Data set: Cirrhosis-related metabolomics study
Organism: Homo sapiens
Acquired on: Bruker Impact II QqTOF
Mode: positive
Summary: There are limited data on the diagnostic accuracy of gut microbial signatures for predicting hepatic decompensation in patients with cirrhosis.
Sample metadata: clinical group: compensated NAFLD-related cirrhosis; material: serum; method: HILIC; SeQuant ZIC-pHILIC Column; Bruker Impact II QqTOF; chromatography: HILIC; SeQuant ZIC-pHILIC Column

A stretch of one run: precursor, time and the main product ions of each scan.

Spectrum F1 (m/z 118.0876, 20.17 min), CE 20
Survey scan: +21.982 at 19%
mz=118.0859 int=100

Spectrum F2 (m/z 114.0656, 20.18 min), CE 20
mz=70.0643 int=100

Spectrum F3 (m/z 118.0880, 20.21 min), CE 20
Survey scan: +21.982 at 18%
mz=118.0862 int=100

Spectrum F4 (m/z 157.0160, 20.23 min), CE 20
mz=98.9752 int=100

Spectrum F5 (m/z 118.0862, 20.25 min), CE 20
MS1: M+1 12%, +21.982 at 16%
mz=118.0875 int=100

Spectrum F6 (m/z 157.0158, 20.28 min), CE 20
mz=98.9751 int=100

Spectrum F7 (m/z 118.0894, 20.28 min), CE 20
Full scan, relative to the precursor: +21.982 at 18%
mz=118.0865 int=100

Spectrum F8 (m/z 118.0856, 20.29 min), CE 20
mz=118.0863 int=100

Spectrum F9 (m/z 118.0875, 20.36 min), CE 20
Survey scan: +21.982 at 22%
mz=118.0860 int=100

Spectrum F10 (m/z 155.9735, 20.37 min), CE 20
mz=98.9752 int=100

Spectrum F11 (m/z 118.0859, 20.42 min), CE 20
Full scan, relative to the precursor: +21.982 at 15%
mz=118.0864 int=100

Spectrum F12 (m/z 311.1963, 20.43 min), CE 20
mz=311.1996 int=100
